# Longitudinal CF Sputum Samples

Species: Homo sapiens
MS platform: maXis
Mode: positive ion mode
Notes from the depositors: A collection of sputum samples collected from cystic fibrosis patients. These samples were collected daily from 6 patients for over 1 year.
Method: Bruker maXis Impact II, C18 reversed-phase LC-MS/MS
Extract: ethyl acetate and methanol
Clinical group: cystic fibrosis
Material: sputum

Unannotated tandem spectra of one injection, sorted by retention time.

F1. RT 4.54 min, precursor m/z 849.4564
+++ (>33%): m/z 808.0018; 849.4578
++ (8-33%): m/z 104.0510; 215.1401; 229.1530; 237.1183; 357.2242; 475.2505; 516.2499; 552.3467; 574.2916; 625.3948; 669.1488; 671.2975; 677.3242; 687.3560; 701.3601; 716.3901; 725.4016; 783.7778; 784.3812; 791.4498; 793.1605; 815.4634; 837.5908; 843.6179; 846.4619; 847.4390

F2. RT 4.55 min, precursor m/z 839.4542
+++ (>33%): m/z 839.4545
++ (8-33%): m/z 159.0930; 226.1188; 229.1566; 319.1776; 356.2139; 385.7061; 387.2321; 438.2671; 479.2870; 539.2744; 611.3089; 620.3069; 626.2452; 628.8258; 696.3474; 703.3971; 725.3845; 733.0486; 737.1601; 743.2947; 763.9446; 773.9758; 788.4098; 819.3970; 824.6808; 836.4402; 837.3772

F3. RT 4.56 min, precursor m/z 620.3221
+++ (>33%): m/z 207.1121; 235.1066
++ (8-33%): m/z 120.0812; 208.1134; 236.1085; 288.2014; 334.1765; 417.2437; 503.2717; 504.2804; 546.2259; 554.7738; 563.2488; 564.3108; 565.3243; 618.3406; 620.3140
+ (<8%): m/z 186.1214; 229.1185; 230.0785; 268.1687; 341.2127; 403.1973; 403.2267; 429.2117; 451.2413; 543.7667; 547.2779

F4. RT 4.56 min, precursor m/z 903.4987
+++ (>33%): m/z 903.4954
++ (8-33%): m/z 342.2046; 441.2751; 477.2690; 478.2774; 560.3414; 588.3367; 677.3279; 739.4329; 843.4589
+ (<8%): m/z 116.0720; 231.1168; 343.2054; 413.2791; 442.2660; 549.7964; 577.7975; 609.3221; 637.3632; 645.8068; 755.9023; 844.4678; 894.9406; 897.4780; 899.7524; 900.4332; 901.4517; 901.9432

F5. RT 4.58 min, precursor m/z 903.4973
+++ (>33%): m/z 903.4936
++ (8-33%): m/z 211.1379; 213.1586; 267.1328; 342.2063; 414.2729; 441.2795; 475.2494; 477.2678; 512.3088; 588.3313; 589.3413; 590.3352; 634.3829; 739.4413; 900.0177; 901.1755
+ (<8%): m/z 243.1656; 263.1393; 543.3105; 560.2526; 606.3696; 626.3369; 741.4429; 751.9056; 797.4281; 813.9581; 901.4623

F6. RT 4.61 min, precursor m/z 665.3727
+++ (>33%): m/z 173.1281; 201.1231
++ (8-33%): m/z 120.0813; 121.0849; 132.1042; 174.1246; 213.0880; 231.1712; 259.1014; 284.1587; 312.1577; 359.1693; 375.2069; 428.2815; 443.2468; 444.2488; 507.7681; 509.2559; 522.7869; 540.3098; 588.8040; 591.3509; 601.2773; 615.2880; 662.3480; 663.2990; 663.3471; 665.3796

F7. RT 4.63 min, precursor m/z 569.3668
+++ (>33%): m/z 201.1225; 229.1161; 229.1558
++ (8-33%): m/z 88.0406; 120.0825; 136.0777; 137.0218; 137.0794; 173.1333; 202.1332; 213.1610; 230.1256; 230.1532; 231.1684; 233.1687; 341.2172; 343.2104; 389.7635; 409.2839; 440.3243; 455.3156; 455.8201; 456.3135; 470.2594; 499.3745; 551.3538; 555.3771; 567.2708

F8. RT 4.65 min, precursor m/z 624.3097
+++ (>33%): m/z 247.1132; 622.0333
++ (8-33%): m/z 185.1613; 187.1418; 213.1654; 229.1503; 248.1140; 329.1896; 427.8297; 440.1936; 445.2204; 487.2551; 540.0136; 577.7561; 579.3245; 614.0272; 618.5819; 621.6028; 624.3069
+ (<8%): m/z 120.0902; 229.1190; 355.2255; 501.2155; 511.6700; 526.7206; 529.2115; 549.7787; 595.3239

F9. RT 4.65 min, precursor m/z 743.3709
+++ (>33%): m/z 743.3611
++ (8-33%): m/z 104.0546; 169.0970; 215.1390; 245.1862; 246.0956; 328.2188; 333.1198; 334.1279; 343.1729; 462.1724; 480.1861; 515.3031; 555.3525; 561.2073; 563.2822; 564.3259; 579.2456; 622.8079; 623.8110; 669.3366; 677.7061; 678.0203; 678.3160; 680.3378; 734.3442; 734.8566; 740.9018

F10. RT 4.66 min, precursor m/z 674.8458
+++ (>33%): m/z 263.1399
++ (8-33%): m/z 120.0836; 166.0900; 173.1302; 175.0644; 217.0988; 229.1510; 231.1557; 264.1357; 265.1442; 302.1894; 349.1502; 350.1362; 362.1888; 475.2839; 513.2327; 513.3005; 546.2167; 554.7949; 562.2346; 564.3140; 575.3007; 595.7236; 654.3508; 669.0900; 671.7234; 672.3696; 672.7097

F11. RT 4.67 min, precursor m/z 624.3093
+++ (>33%): m/z 247.1105
++ (8-33%): m/z 185.1640; 213.1605; 248.1128
+ (<8%): m/z 86.0962; 110.0708; 186.1652; 201.1308; 215.1477; 249.1035; 311.1407; 328.1860; 380.2070; 398.2197; 414.1796; 460.7335; 487.2607; 529.2151; 550.2790; 574.7825; 620.7866; 622.0350; 624.3096

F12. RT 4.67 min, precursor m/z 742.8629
+++ (>33%): m/z 742.8630
++ (8-33%): m/z 246.0921; 333.1236; 564.3172; 565.3209
+ (<8%): m/z 120.0812; 202.0756; 215.1339; 229.0609; 235.1082; 247.1088; 288.2026; 417.2399; 435.1651; 462.1814; 463.1632; 480.1881; 481.1929; 579.2645; 677.3250; 677.4138; 678.3152; 678.4150; 693.2935; 733.8489; 734.3510; 734.8562; 736.8860

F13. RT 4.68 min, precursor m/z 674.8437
+++ (>33%): m/z 263.1387; 264.1355
++ (8-33%): m/z 120.0807; 136.0731; 159.0950; 185.0588; 219.1514; 229.1573; 303.1519; 326.2480; 332.1255; 349.1480; 376.1893; 377.2227; 530.2648; 541.2636; 543.3152; 595.2662; 597.2739; 604.5238; 618.2103; 620.2656; 654.3604; 659.6790; 666.7179; 667.8341; 672.3638; 672.7134

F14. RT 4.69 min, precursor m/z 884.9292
+++ (>33%): m/z 884.9259
++ (8-33%): m/z 202.0785; 229.1541; 258.1097; 326.2098; 349.1534; 363.1500; 434.1873; 448.2178; 626.2737; 796.8876; 797.3806; 797.8964; 832.4077; 832.9144
+ (<8%): m/z 177.0878; 187.0728; 306.1298; 345.1407; 703.3727; 703.8399; 704.3600; 767.3861; 798.3913; 813.4111; 833.4125; 834.4117; 877.4822

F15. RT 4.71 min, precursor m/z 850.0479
+++ (>33%): m/z 808.0020
++ (8-33%): m/z 86.0976; 120.0789; 129.1089; 132.1004; 159.1100; 187.0791; 187.1117; 233.1113; 261.1555; 297.1946; 300.1859; 327.2137; 396.9075; 500.7511; 563.2494; 672.8298; 716.3556; 744.3057; 799.4636; 808.1158; 809.0095; 846.4807; 847.4798; 847.6080; 850.0379
+ (<8%): m/z 234.1323; 784.4050

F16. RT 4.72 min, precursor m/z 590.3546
+++ (>33%): m/z 229.1192; 325.1819; 342.2010; 441.2673; 442.2676
++ (8-33%): m/z 110.0720; 183.1156; 200.1393; 201.1196; 212.1015; 213.1658; 228.1384; 229.1572; 230.1147; 243.1363; 303.1455; 308.1660; 313.2210; 341.2204; 425.2407; 440.2954; 443.2686; 443.7169; 448.2242; 481.2754; 487.2212; 509.2748; 579.6067

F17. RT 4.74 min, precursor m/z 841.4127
+++ (>33%): m/z 841.4084
++ (8-33%): m/z 120.0796; 219.0964; 276.1172; 347.1536; 349.1474; 448.2176; 797.3967; 797.8820
+ (<8%): m/z 187.0666; 202.0823; 258.1076; 350.1757; 449.2132; 511.2884; 562.2554; 616.3284; 668.3386; 703.8577; 704.3613; 740.8860; 745.3821; 756.8879; 790.3813; 796.8859; 830.9241; 832.4102; 839.4327

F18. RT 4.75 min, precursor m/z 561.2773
+++ (>33%): m/z 120.0810; 202.0813
++ (8-33%): m/z 86.0961; 102.0536; 141.0675; 187.0744; 201.0892; 215.1449; 219.0999; 227.1651; 230.0834; 249.1118; 315.1781; 317.1142; 319.6541; 321.1482; 331.1346; 332.1260; 349.1478; 350.1505; 388.1926; 388.7063; 448.2091; 449.2229; 466.2515; 466.5571; 515.7352; 554.3025

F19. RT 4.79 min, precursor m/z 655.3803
+++ (>33%): m/z 212.1036; 231.1680; 242.1492; 341.2153; 359.1728; 442.2635; 443.2647; 458.2397; 472.2580; 571.3255
++ (8-33%): m/z 115.0858; 118.0881; 133.0837; 209.0802; 227.1765; 229.1529; 246.0920; 325.1855; 379.2386; 424.2501; 440.2929; 444.2592; 473.2618; 490.7635; 526.3059; 572.3263; 622.3660; 625.2643

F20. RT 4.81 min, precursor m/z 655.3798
+++ (>33%): m/z 212.1024; 246.0914; 359.1732; 442.2654; 472.2573; 571.3261; 572.3322
++ (8-33%): m/z 227.1733; 325.1865; 341.2144; 345.1576; 360.1738; 361.1635; 425.2338; 440.2858; 443.2668; 444.2654; 458.2439; 473.2705; 492.2474; 509.2733; 510.2718; 526.3016; 543.3346; 554.3074; 555.3579; 605.3305; 622.3527

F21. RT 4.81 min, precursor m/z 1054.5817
+++ (>33%): m/z 760.4222; 923.4832; 1054.5834
++ (8-33%): m/z 518.2949; 519.3038; 631.3790; 632.3864; 661.3539; 761.4241; 924.4773; 925.4929
+ (<8%): m/z 242.1450; 295.1683; 344.1799; 355.2238; 405.2072; 406.2011; 419.2324; 490.3066; 491.3093; 637.3497; 647.3292; 647.3572; 648.3565; 710.2786; 762.4225; 872.8872; 922.0065

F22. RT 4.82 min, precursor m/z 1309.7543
+++ (>33%): m/z 1309.7598
++ (8-33%): m/z 571.3309; 739.4406; 740.4306; 868.4955
+ (<8%): m/z 349.1448; 510.2740; 677.1787; 684.4125; 704.4536; 704.5769; 723.2071; 740.4887; 741.4507; 750.1093; 756.3820; 807.4504; 840.3866; 916.5685; 988.5298; 1191.0861; 1192.6827; 1215.8406; 1217.6630; 1234.9086; 1300.5800; 1306.7371; 1307.6968

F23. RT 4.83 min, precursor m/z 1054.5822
+++ (>33%): m/z 518.2954; 631.3819; 760.4225; 923.4877; 1054.5800
++ (8-33%): m/z 136.0712; 295.1659; 348.1865; 419.2277; 484.2812; 490.3033; 519.2974; 537.2807; 597.3640; 603.3792; 632.3831; 647.3457; 648.3470; 661.3603; 761.4271; 762.4128; 924.4877; 925.4941
+ (<8%): m/z 420.2197; 468.3220; 586.3553; 602.3174; 636.3559

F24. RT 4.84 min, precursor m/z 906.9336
+++ (>33%): m/z 906.9382
++ (8-33%): m/z 769.3637; 862.9149; 904.4205
+ (<8%): m/z 201.0887; 229.1519; 276.1153; 347.1618; 425.2693; 460.2386; 480.1974; 622.3293; 632.8565; 659.3288; 682.3671; 717.2455; 733.8719; 745.3898; 761.3885; 825.0032; 853.3916; 871.1415; 877.0796; 887.0332; 892.4545; 898.4378; 904.4774; 904.9573

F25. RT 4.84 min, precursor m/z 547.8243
+++ (>33%): m/z 229.1530
++ (8-33%): m/z 120.0841; 136.0815; 155.1252; 173.1290; 230.1501; 243.1095; 259.1020; 262.1311; 296.2050; 320.6720; 325.2099; 354.2127; 355.1630; 361.1371; 396.0128; 396.7137; 401.1649; 412.6931; 415.1536; 433.2349; 442.8959; 450.2343; 465.2229; 490.2093; 497.3080; 517.9933; 544.7817

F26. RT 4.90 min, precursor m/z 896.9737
+++ (>33%): m/z 229.1536; 530.2979
++ (8-33%): m/z 230.1569; 442.1443; 531.2988; 600.3293; 621.3058; 735.9137; 745.7373; 747.4238; 772.4139; 783.1953; 813.4189; 814.4122; 815.4180; 841.9387; 885.4707; 885.9885; 886.4775; 894.4844; 896.9688
+ (<8%): m/z 205.0870; 256.1982; 312.2025; 601.3391; 658.9587; 731.3865; 844.9956

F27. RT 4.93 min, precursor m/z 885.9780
+++ (>33%): m/z 229.1539; 530.3029; 813.4164
++ (8-33%): m/z 230.1586; 302.1600; 531.3010; 730.3969; 732.3761; 747.4064; 748.4003; 749.4183; 777.9182; 814.4004; 884.4776; 885.9803
+ (<8%): m/z 157.0869; 201.1220; 246.1438; 267.1251; 293.1096; 472.2200; 630.3312; 661.7478; 722.9058; 766.0902; 798.2368; 848.4178; 878.0934

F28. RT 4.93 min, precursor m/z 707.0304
+++ (>33%): m/z 120.0817; 184.0730; 229.1552; 246.0902; 300.1901
++ (8-33%): m/z 102.0534; 133.0878; 136.0768; 143.1219; 169.0967; 174.0854; 215.1398; 230.1538; 241.1291; 243.1405; 247.1003; 348.2126; 349.1476; 437.1996; 513.9390; 561.2654; 575.5746; 586.8713; 618.3439; 703.3942; 704.0298; 704.3718; 704.6906

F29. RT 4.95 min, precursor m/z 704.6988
+++ (>33%): m/z 184.0726; 229.1556
++ (8-33%): m/z 120.0771; 174.0873; 215.1388; 230.1574; 243.1351; 244.1330; 246.0894; 261.1436; 300.1921; 349.1475; 618.3469; 636.6787; 661.3593; 693.8557; 698.3510; 704.6918
+ (<8%): m/z 170.0957; 202.0838; 342.1978; 345.1579; 373.1880; 446.2737; 574.3501; 660.3493; 666.3428; 674.3631

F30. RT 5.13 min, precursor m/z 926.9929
+++ (>33%): m/z 922.0052; 923.0139
++ (8-33%): m/z 288.2068; 924.0209; 925.0109
+ (<8%): m/z 168.1115; 185.1316; 264.1434; 343.2159; 373.1892; 409.1728; 425.1162; 439.2410; 522.7211; 528.0947; 564.3213; 663.7399; 741.7318; 756.7650; 756.9109; 772.8765; 786.9427; 787.4401; 787.9479; 835.3892; 865.0843; 923.4131; 923.8322

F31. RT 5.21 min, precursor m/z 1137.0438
+++ (>33%): m/z 1137.0394
++ (8-33%): m/z 1129.0468
+ (<8%): m/z 205.0746; 267.1184; 283.1126; 341.1203; 434.1335; 607.2918; 637.2764; 703.3857; 708.3307; 717.3149; 814.0257; 838.9207; 841.4821; 881.5958; 902.4501; 941.1974; 950.3417; 951.9870; 1023.5095; 1040.5901; 1073.1824; 1095.5702; 1100.0417; 1134.0032; 1134.2543; 1134.5549

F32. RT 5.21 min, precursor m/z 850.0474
+++ (>33%): m/z 807.9969
++ (8-33%): m/z 110.0691; 143.1188; 173.1406; 199.1819; 213.1591; 232.1268; 357.2014; 382.7032; 414.2554; 626.3134; 808.0687; 809.0020; 847.2968; 850.0536
+ (<8%): m/z 116.0569; 119.0438; 177.1001; 185.0897; 243.1051; 263.1390; 275.0985; 324.1698; 476.7976; 569.1807; 651.2834; 653.8162; 779.1045

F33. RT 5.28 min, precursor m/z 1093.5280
+++ (>33%): m/z 1093.5277
++ (8-33%): m/z 955.9946; 1090.5679
+ (<8%): m/z 347.1452; 347.2084; 383.2404; 413.1698; 470.2690; 504.2342; 566.3104; 721.1970; 724.4277; 825.0410; 835.2050; 873.9616; 883.4556; 925.2480; 992.3685; 992.9498; 1002.9226; 1022.4609; 1052.7749; 1059.2891; 1060.6991; 1077.0442; 1084.3483; 1084.5022; 1088.5092

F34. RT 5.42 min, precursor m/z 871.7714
+++ (>33%): m/z 871.7732
++ (8-33%): m/z 175.0891; 260.1092; 345.1966; 373.1868; 504.2291
+ (<8%): m/z 203.0870; 334.1204; 374.1926; 399.1912; 476.2395; 505.2211; 518.3081; 522.2985; 660.8810; 750.9598; 762.3920; 798.7291; 804.4285; 831.4160; 842.2362; 848.0798; 852.3682; 852.4387; 865.7642; 866.0938; 868.6890; 869.1500

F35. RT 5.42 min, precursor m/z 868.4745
+++ (>33%): m/z 175.0887; 260.1058; 345.1979; 373.1925; 504.2257; 865.4240
++ (8-33%): m/z 164.0028; 381.1811; 506.2196; 535.7357; 571.5150; 587.3477; 601.2669; 634.9115; 660.2963; 670.5075; 670.8735; 687.3688; 738.3810; 814.1089; 816.6602; 824.3887; 831.4324; 856.3770; 863.9150; 865.1830; 865.7684; 868.4659

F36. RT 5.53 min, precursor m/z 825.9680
+++ (>33%): m/z 262.1199; 434.2442; 547.3266; 646.3983; 759.4788; 825.9736
++ (8-33%): m/z 129.1045; 175.1044; 189.0705; 234.1236; 263.1272; 306.1480; 307.1518; 391.1812; 435.2410; 519.2225; 597.9772; 647.3851; 666.2904; 667.2897; 674.9042; 738.9299; 760.4780; 762.3381; 767.9344; 779.3740; 780.3846; 820.6778

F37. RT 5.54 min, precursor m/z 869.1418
+++ (>33%): m/z 260.1050; 345.1907; 373.1881
++ (8-33%): m/z 143.1129; 203.0940; 346.1953; 433.2145; 441.7036; 504.2284; 508.7830; 513.1961; 593.3410; 611.3828; 615.3394; 661.3439; 697.0242; 703.8748; 704.3680; 716.4758; 732.2091; 761.4171; 776.6114; 794.9340; 804.4117; 834.3506; 865.4261; 866.0924; 866.4423

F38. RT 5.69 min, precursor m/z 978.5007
+++ (>33%): m/z 230.1106
++ (8-33%): m/z 521.1846; 629.3394; 665.3235; 705.3080; 842.4488; 922.0076; 922.4905; 933.2385; 943.4763
+ (<8%): m/z 129.0568; 167.0460; 221.1112; 279.1288; 318.1694; 343.1860; 410.2283; 551.7781; 603.3392; 634.2988; 634.3591; 718.3781; 734.0938; 811.7691; 885.1320; 928.4750; 933.9105; 970.5350

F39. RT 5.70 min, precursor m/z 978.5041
+++ (>33%): m/z 230.1125
++ (8-33%): m/z 105.0603; 399.2042; 522.2013; 652.3375; 743.5874; 750.6693; 921.9998; 945.0934
+ (<8%): m/z 284.1612; 339.2128; 397.1616; 520.2764; 527.3199; 543.2647; 633.3423; 670.3762; 740.1494; 745.0516; 759.1819; 759.7349; 804.0029; 864.6899; 865.4750; 908.3266; 919.8399; 926.0248; 928.4995

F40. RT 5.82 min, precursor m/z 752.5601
+++ (>33%): m/z 361.2711
++ (8-33%): m/z 115.0773; 169.1284; 175.1198; 184.0699; 203.1010; 241.0980; 321.1704; 362.2776; 363.2876; 385.2768; 389.3079; 390.2735; 392.2957; 456.7725; 609.5226; 610.5195; 611.5378; 612.5366; 613.5599; 614.5587; 637.3319; 644.5602; 681.0876; 739.9119; 740.1563; 750.6447; 752.5634

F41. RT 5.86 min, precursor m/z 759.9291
+++ (>33%): m/z 168.0633; 184.0733; 204.0848; 274.0909; 292.1006; 366.1395; 520.5089; 521.5119
++ (8-33%): m/z 136.0738; 138.0557; 185.0775; 186.0791; 187.0772; 208.0629; 215.0507; 242.1575; 256.0830; 264.2679; 275.0961; 329.1534; 343.2097; 367.1389; 502.4973; 503.5037; 522.5073; 657.2293; 705.2251
+ (<8%): m/z 658.2402

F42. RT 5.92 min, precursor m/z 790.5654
+++ (>33%): m/z 184.0726; 605.5443
++ (8-33%): m/z 136.0780; 247.1127; 264.2633; 603.5236; 604.5414; 606.5522; 616.3061; 616.3796; 774.2637
+ (<8%): m/z 129.0990; 144.0656; 179.0704; 179.9787; 199.1837; 234.1320; 242.1578; 302.1411; 337.0574; 554.7763; 630.3668; 703.8441; 710.2079; 733.8159; 763.9819; 777.4332; 786.6024

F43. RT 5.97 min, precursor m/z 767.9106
+++ (>33%): m/z 184.0720
++ (8-33%): m/z 120.0792; 187.1436; 264.2710; 274.0995; 339.2902
+ (<8%): m/z 98.9874; 102.0600; 125.1357; 129.1023; 135.1094; 185.0724; 201.1237; 283.1390; 341.2238; 354.1782; 390.1551; 391.7174; 393.1662; 422.1786; 502.3238; 539.2422; 585.5277; 625.5207; 628.5406; 700.7449; 749.0216; 764.7565

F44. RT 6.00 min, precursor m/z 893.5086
+++ (>33%): m/z 229.1540
++ (8-33%): m/z 230.1607; 640.3538; 868.5052
+ (<8%): m/z 119.0899; 140.0711; 157.0136; 205.0815; 213.0257; 233.1449; 342.2372; 470.7695; 471.2599; 471.7527; 514.7798; 542.2786; 585.3317; 604.0795; 623.3323; 623.3724; 692.4066; 713.4420; 756.9146; 814.4031; 848.9601; 849.4583; 867.6846; 884.3920

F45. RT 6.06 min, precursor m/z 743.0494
+++ (>33%): m/z 184.0741; 437.1929
++ (8-33%): m/z 136.0750; 173.0954; 203.1031; 228.1722; 243.1058; 267.1174; 329.1493; 331.1987; 356.2165; 415.2165; 438.1956; 471.7569; 558.3269; 569.2820; 599.5082; 600.4963; 603.5316; 604.5474; 604.8096; 605.5493; 606.5477; 671.4056; 713.9388
+ (<8%): m/z 214.1487; 327.1544; 557.2582

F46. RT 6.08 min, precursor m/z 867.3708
+++ (>33%): m/z 453.1664
++ (8-33%): m/z 437.1905; 454.1724; 455.1714
+ (<8%): m/z 187.1434; 281.1385

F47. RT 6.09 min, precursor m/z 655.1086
+++ (>33%): m/z 437.1933; 438.1890
++ (8-33%): m/z 120.0799; 121.1050; 129.0999; 138.9047; 158.0825; 187.1423; 215.1415; 232.1692; 244.1722; 264.2685; 295.1476; 328.6903; 343.1974; 369.1985; 404.2541; 428.2155; 439.1980; 452.2412; 550.3077; 556.8394; 565.1700; 568.8058; 575.3248; 590.3763; 623.3350; 624.3783

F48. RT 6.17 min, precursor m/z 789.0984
+++ (>33%): m/z 184.0717; 437.1894; 488.2567; 605.5490; 786.6002
++ (8-33%): m/z 136.0763; 185.0744; 243.1377; 277.1479; 281.1357; 415.2141; 559.2972; 603.5291; 604.5284; 606.5577; 607.5587; 631.3903; 726.3992; 782.9458
+ (<8%): m/z 265.2160; 286.0853; 322.1497; 348.1934; 377.2196; 438.1941; 444.4151; 453.1576; 672.3723

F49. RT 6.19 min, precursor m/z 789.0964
+++ (>33%): m/z 184.0727; 488.2546; 605.5516; 786.6002
++ (8-33%): m/z 277.1515; 348.1917; 415.2092; 518.3027; 560.2922; 603.5324; 606.5497; 631.3776; 669.3487; 672.3782; 725.8825
+ (<8%): m/z 171.1117; 194.0542; 227.1782; 229.1533; 249.1541; 339.2912; 356.2105; 437.1911; 485.2572; 559.2889; 623.8396; 726.4359; 785.9880

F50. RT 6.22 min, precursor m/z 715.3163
+++ (>33%): m/z 715.3199
++ (8-33%): m/z 120.0808; 184.0713; 337.2742
+ (<8%): m/z 136.0793; 144.0621; 203.0229; 227.1004; 257.1207; 293.1255; 338.2724; 384.1670; 387.1927; 410.2258; 437.1935; 439.2031; 509.2392; 512.2514; 575.5150; 579.2230; 612.3169; 629.0211; 635.2486; 648.7734; 657.2849; 659.3045; 667.2789; 709.3133

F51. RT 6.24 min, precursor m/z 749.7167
+++ (>33%): m/z 184.0725; 361.2731; 746.6053; 747.6088
++ (8-33%): m/z 136.0770; 249.1577; 250.1629; 277.1534; 348.1895; 362.2752; 385.2736; 392.2948; 437.1934; 605.5500; 611.5351; 612.5520; 749.7194
+ (<8%): m/z 185.0762; 186.0730; 203.1786; 278.1631; 363.2796; 364.2659; 419.2225; 484.2785; 596.3296; 606.5494; 609.5273
